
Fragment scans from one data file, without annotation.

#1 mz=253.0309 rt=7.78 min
# tall (> 33 %)
126.0105 253.0309
# short (≤ 8 %)
186.0139
